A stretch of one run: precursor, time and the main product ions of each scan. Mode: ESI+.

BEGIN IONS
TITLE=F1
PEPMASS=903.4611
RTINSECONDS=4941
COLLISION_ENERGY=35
277.1565 3
289.1330 10
307.1978 100
471.2527 95
858.3237 2
867.5701 2
884.6606 12
885.6962 5
END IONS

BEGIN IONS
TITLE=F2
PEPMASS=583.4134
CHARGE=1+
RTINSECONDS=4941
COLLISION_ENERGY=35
203.0445 3
209.1041 4
221.1022 16
222.1974 3
249.1250 3
359.3342 3
364.2256 4
375.4474 3
377.3613 6
399.3171 5
425.3254 14
426.4363 4
477.5012 6
491.4489 100
492.4525 32
547.4494 3
565.5347 21
566.4916 11
END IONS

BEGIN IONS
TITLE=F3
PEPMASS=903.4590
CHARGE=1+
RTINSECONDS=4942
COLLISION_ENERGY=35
277.0792 7
289.1936 9
307.1813 90
471.2919 100
853.3439 2
885.4408 4
END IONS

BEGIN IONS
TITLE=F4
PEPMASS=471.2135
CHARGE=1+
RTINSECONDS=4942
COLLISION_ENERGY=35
217.8832 3
279.1259 5
282.9837 6
307.2688 100
308.2684 16
309.1786 3
317.3416 3
321.3404 3
333.0725 9
363.0484 4
391.0794 4
426.2111 4
430.3327 6
431.2715 5
447.8921 4
453.4062 10
454.3618 14
463.2076 5
END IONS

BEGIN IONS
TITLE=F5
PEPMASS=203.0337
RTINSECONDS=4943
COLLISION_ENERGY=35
131.0243 13
147.0562 31
159.0539 32
160.9870 2
174.9820 100
184.9643 7
END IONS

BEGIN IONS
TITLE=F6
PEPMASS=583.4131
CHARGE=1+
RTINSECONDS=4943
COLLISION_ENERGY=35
197.1847 3
203.2271 4
207.2408 3
209.1821 4
221.1986 21
247.1993 4
275.2607 3
375.3767 4
377.2595 7
385.3107 5
399.3947 4
425.4854 9
477.4849 8
491.4394 100
492.4767 40
547.4964 4
565.4692 24
566.4429 10
END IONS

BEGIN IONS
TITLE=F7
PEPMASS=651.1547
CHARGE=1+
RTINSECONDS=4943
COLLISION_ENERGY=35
271.0495 100
433.0237 5
475.1736 3
491.3955 7
519.0979 62
565.0504 5
632.3965 4
633.3541 5
END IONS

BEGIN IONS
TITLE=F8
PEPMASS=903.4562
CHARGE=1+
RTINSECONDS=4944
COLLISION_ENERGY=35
277.2450 5
289.1683 13
307.2261 94
308.2827 10
471.1694 100
472.2795 21
END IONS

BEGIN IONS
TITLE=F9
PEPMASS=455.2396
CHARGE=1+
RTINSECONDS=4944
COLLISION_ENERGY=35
291.2095 100
292.2889 19
END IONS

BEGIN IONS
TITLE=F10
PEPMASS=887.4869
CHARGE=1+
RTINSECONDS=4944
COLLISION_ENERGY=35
273.2534 9
291.1963 48
455.2890 100
485.1921 6
529.9322 8
568.2054 5
579.4426 8
602.2858 7
673.9402 8
689.5077 6
692.6576 7
755.2512 5
785.2899 5
787.2012 5
855.6570 6
868.8716 30
869.8690 8
872.7441 5
END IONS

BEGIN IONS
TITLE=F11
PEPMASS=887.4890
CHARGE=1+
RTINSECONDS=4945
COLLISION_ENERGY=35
273.2321 20
291.0854 38
455.2566 100
488.3549 5
539.4667 4
653.6797 6
660.1447 4
723.6148 5
724.4529 7
752.6306 11
753.6330 6
754.2640 6
795.9205 9
832.0302 6
835.7206 7
850.9603 4
857.6834 7
869.2039 40
END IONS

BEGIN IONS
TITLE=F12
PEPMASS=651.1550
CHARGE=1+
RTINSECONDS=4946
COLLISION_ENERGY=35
271.1512 100
401.3628 4
403.2484 2
433.0824 4
475.1263 3
491.3910 8
519.2336 58
565.1524 5
632.7851 6
633.5688 2
END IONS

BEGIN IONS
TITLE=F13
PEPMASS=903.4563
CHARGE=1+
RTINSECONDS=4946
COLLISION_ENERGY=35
277.1445 4
289.2391 15
307.1940 95
308.2174 11
471.2135 100
472.1984 21
END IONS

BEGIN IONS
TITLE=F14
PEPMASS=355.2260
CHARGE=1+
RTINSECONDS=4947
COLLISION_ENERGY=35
149.0130 100
151.1248 4
191.1355 12
205.0460 12
217.1417 4
229.1492 2
231.1909 3
255.0434 5
257.1643 68
267.2863 2
271.0996 6
272.2799 3
281.2697 3
295.2327 3
299.1843 8
313.1705 2
313.9195 4
337.1494 64
END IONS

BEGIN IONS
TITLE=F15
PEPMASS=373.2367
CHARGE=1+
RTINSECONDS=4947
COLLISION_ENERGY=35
191.8728 11
203.1885 20
218.8681 10
240.9761 14
272.2783 10
273.1598 14
282.8112 17
284.9633 22
311.2119 24
313.2780 23
317.2135 20
318.7242 11
322.2896 40
327.2045 25
329.2971 13
337.2642 13
338.6679 13
355.3659 100
END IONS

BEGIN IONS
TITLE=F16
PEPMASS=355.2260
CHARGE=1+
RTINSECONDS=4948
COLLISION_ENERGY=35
149.0408 100
150.9937 4
191.1437 12
203.0425 2
205.1901 14
215.1216 2
217.1204 3
231.0858 4
255.1802 5
257.1462 66
271.2226 4
273.0866 3
281.3232 3
295.2873 3
299.1733 8
313.9778 2
327.3981 2
337.2290 61
END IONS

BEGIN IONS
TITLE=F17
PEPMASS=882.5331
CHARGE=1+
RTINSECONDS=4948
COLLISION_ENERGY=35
450.3605 11
479.2819 14
514.3587 13
612.8010 15
614.6185 13
665.3291 12
699.5368 11
748.6916 31
776.3663 17
801.4400 11
802.1838 13
835.9765 40
836.5926 18
837.2003 23
845.6620 30
863.7322 100
864.4608 51
872.7749 16
END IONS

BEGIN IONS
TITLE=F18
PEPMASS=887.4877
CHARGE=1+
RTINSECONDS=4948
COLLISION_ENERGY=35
273.1637 20
291.1212 56
455.2047 100
456.2109 18
470.6942 3
472.2970 3
638.0014 3
673.3404 3
694.4393 2
715.3989 3
722.8094 4
743.0776 3
807.8010 3
819.1979 5
855.9251 3
869.3521 8
870.2160 6
870.8428 3
END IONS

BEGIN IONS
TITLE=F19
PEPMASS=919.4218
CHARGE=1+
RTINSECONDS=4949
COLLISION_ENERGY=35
302.2580 3
303.0785 4
304.2423 14
305.1278 18
307.0483 3
322.1761 55
323.1523 61
471.2177 7
486.1163 64
487.1353 100
488.1784 3
649.5637 4
650.1658 22
651.1684 7
686.2473 9
754.1934 17
755.2486 5
901.0159 6
END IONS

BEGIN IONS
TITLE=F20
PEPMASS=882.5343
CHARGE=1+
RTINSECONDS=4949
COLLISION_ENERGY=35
307.3337 20
365.4086 17
389.4719 18
413.3330 24
450.4193 32
471.2716 57
507.8476 29
551.5376 30
693.3542 23
756.9440 18
770.7173 23
809.8473 19
836.3543 34
839.3109 35
846.2448 32
854.4656 20
863.3008 100
864.4461 81
END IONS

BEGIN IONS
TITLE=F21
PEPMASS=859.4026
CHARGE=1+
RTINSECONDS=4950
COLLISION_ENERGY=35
253.1800 3
301.2173 3
303.2198 4
305.1780 17
321.1038 3
322.1675 10
323.1531 64
324.0739 5
408.2822 6
426.1421 36
427.2731 9
485.5721 4
486.4427 22
487.1759 100
488.1461 17
694.3369 6
840.4206 5
841.3701 4
END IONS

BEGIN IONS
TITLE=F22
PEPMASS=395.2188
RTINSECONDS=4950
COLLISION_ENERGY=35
147.0460 19
175.9897 6
189.0650 19
243.2501 12
244.2020 14
245.1953 45
275.2546 6
311.1950 43
312.0674 10
319.1118 7
325.3304 7
337.1907 8
349.2515 7
366.2959 7
367.0493 8
376.3450 22
377.3142 100
379.4016 16
END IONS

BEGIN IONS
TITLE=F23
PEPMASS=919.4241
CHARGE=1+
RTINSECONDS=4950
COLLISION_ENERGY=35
301.1963 4
303.1778 6
304.2437 14
305.2117 21
307.2400 3
322.1875 42
323.1512 58
471.2237 3
485.2551 4
486.3917 57
487.1425 100
488.2872 4
650.1094 31
651.2637 8
686.2292 3
754.2430 8
755.3483 4
887.3627 4
END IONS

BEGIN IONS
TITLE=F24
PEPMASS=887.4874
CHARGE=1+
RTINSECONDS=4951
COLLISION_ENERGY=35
273.2923 27
291.2555 60
292.2524 14
426.8980 3
455.2652 100
456.3262 38
470.7824 5
471.8928 4
472.9830 2
600.7462 2
680.4380 2
725.7998 3
729.6043 3
750.4171 3
806.9981 2
851.9455 2
869.9174 3
870.9389 3
END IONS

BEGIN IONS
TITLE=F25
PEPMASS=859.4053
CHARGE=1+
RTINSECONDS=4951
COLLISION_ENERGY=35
301.1469 3
303.1464 4
304.2426 5
305.1589 21
306.1064 2
321.2204 2
322.1917 10
323.1532 56
324.1505 7
408.2247 4
426.1566 38
427.2611 8
486.3438 21
487.1736 100
488.1857 12
694.3682 5
840.4217 6
841.5444 3
END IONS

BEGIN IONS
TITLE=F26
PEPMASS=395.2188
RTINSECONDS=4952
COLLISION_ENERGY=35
146.9619 24
164.1017 9
175.1393 13
189.1416 21
190.0823 16
203.2157 11
235.2247 8
237.0907 10
243.2519 16
245.0233 100
257.2103 14
311.2178 48
312.2132 24
348.3441 10
350.4229 10
367.4208 10
377.3228 94
379.2735 14
END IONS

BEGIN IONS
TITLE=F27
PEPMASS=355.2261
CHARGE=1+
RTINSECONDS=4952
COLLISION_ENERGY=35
149.0243 100
150.0687 19
151.1036 5
191.0486 13
192.1248 4
205.0865 13
206.1970 4
217.1470 4
231.1364 6
255.0761 6
257.1296 97
258.2746 30
271.2669 5
281.1581 4
299.1787 10
300.2110 4
337.2493 55
338.2605 30
END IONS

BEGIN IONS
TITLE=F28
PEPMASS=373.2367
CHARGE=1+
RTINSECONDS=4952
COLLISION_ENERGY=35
149.0550 7
150.9683 5
152.1658 6
177.0545 11
192.0218 12
204.9353 9
207.1864 5
208.2218 4
217.1712 4
235.9272 7
273.0905 13
274.2714 28
291.2420 11
314.2584 4
316.2688 4
330.7731 5
338.2296 27
356.3151 100
END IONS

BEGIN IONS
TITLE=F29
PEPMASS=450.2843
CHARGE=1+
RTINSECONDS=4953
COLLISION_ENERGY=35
164.8530 4
251.2084 10
252.0701 4
293.1511 4
317.6720 3
321.1758 4
377.4391 4
390.4474 3
391.3980 3
393.3221 5
404.1452 6
405.2812 6
410.1334 4
415.2179 4
422.9809 3
432.8310 63
433.4383 53
434.0494 100
END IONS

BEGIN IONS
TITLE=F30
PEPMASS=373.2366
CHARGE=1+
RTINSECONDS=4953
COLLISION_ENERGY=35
148.9827 9
176.0497 8
191.0353 11
192.0663 14
205.2478 10
256.2116 16
260.1117 7
273.2703 19
274.1871 27
284.0249 10
295.1185 8
318.3120 10
337.3170 9
338.4165 25
346.3102 7
355.3797 33
356.2985 100
357.2636 9
END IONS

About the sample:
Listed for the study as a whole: Petroselinum crispum, blank sample
Mass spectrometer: LTQ-FT (Thermo Fisher Scientific)
Sample: organism: Petroselinum crispum; treatment: cultivation shelf grown; tissue: shoot
Title: LC-MS analysis of parsley
